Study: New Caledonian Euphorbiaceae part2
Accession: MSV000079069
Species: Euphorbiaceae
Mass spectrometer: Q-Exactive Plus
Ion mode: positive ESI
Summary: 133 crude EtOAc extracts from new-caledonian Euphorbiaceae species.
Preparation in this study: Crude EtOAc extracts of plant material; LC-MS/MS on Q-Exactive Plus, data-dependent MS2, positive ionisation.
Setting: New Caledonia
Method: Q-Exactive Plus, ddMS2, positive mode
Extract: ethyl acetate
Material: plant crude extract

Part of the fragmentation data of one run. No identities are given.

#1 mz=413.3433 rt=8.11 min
BIG PEAKS (>33%) | 71.0864, 81.0707, 95.0862, 121.1018, 135.1174, 163.1486
MID-SIZE PEAKS (8-33%) | 57.0708, 67.0552, 69.0707, 83.0863, 85.1020, 93.0706, 97.1019, 107.0862, 109.1019, 111.1175, 123.1173, 133.1020, 149.1331, 177.1642, 275.2741
SMALL PEAKS (<8%) | 79.0551

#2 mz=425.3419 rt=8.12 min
BIG PEAKS (>33%) | 95.0860, 107.0860, 109.1016, 121.1015, 149.1327, 153.0912, 231.2109
MID-SIZE PEAKS (8-33%) | 69.0706, 81.0705, 93.0704, 119.0859, 123.1171, 125.0964, 133.1015, 135.1171, 139.0757, 147.1170, 161.1327, 163.1482, 175.1484, 203.1796, 229.1953

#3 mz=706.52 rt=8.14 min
BIG PEAKS (>33%) | 706.5156
SMALL PEAKS (<8%) | 447.2371, 448.2392

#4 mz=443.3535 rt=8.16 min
BIG PEAKS (>33%) | 95.0860, 107.0858, 109.1015, 121.1014, 123.1169, 135.1167, 147.1165, 149.1324, 161.1324, 175.1484, 231.2105
MID-SIZE PEAKS (8-33%) | 81.0704, 105.0703, 111.1171, 119.0856, 133.1013, 137.1329, 153.0910, 163.1478, 187.1485, 205.1584, 205.1951

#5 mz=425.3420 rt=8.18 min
BIG PEAKS (>33%) | 81.0704, 95.0860, 107.0859, 109.1015, 121.1015, 123.1171, 133.1013, 135.1170, 147.1170, 149.1327, 161.1327
MID-SIZE PEAKS (8-33%) | 63.9532, 69.0706, 93.0704, 111.1171, 119.0857, 137.1326, 159.1169, 163.1482, 173.1326, 175.1482, 231.2102

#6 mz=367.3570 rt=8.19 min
BIG PEAKS (>33%) | 57.0706, 69.0705, 71.0861, 81.0704, 83.0860, 85.1017, 95.0860, 97.1016, 121.1014, 135.1168
MID-SIZE PEAKS (8-33%) | 55.0550, 64.0470, 67.0549, 93.0703, 97.0652, 107.0859, 109.1014, 111.1171, 125.0962, 139.1119, 149.1325, 163.1480

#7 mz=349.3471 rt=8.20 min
BIG PEAKS (>33%) | 55.0550, 57.0706, 67.0549, 69.0705, 81.0704, 83.0860, 95.0859, 97.1015, 109.1014
MID-SIZE PEAKS (8-33%) | 63.9631, 71.0861, 85.1016, 93.0703, 107.0859, 111.1170, 121.1013, 123.1171, 135.1169, 149.1327, 331.3371
SMALL PEAKS (<8%) | 137.1324, 163.1481

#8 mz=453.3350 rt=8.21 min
BIG PEAKS (>33%) | 453.3341
MID-SIZE PEAKS (8-33%) | 81.0705, 95.0861, 109.1016, 137.1327
SMALL PEAKS (<8%) | 57.0705, 69.0705, 83.0861, 89.0603, 107.0859, 121.1015, 123.1173, 133.1013, 135.1168, 145.1017, 147.1170, 159.1172, 161.1327, 173.1329, 201.1642, 203.1795, 213.1638

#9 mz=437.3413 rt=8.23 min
BIG PEAKS (>33%) | 95.0859, 437.3414
MID-SIZE PEAKS (8-33%) | 69.0705, 81.0703, 89.0602, 107.0858, 109.1015, 119.0857, 121.1013, 123.1172, 133.1013, 135.1167, 147.1165, 159.1169, 173.1323, 175.1480, 185.1323, 187.1481, 189.1635, 191.1792, 213.1274, 419.3301

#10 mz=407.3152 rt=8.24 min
BIG PEAKS (>33%) | 107.0858, 133.1012, 161.0960, 179.1066
MID-SIZE PEAKS (8-33%) | 93.0703, 121.0650, 135.1168
SMALL PEAKS (<8%) | 57.0706, 71.0861, 81.0703, 89.0602, 91.0545, 95.0859, 105.0701, 109.1014, 119.0857, 121.1014, 123.0444, 137.0598, 151.1120, 180.1099, 197.1171

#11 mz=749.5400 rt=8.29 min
BIG PEAKS (>33%) | 749.5331
SMALL PEAKS (<8%) | 81.0705, 101.0714, 109.1015, 121.1016, 351.2148, 352.2171, 463.2545, 464.2554

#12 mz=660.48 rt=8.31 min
BIG PEAKS (>33%) | 660.4750
SMALL PEAKS (<8%) | 64.0861, 375.2000, 376.2044
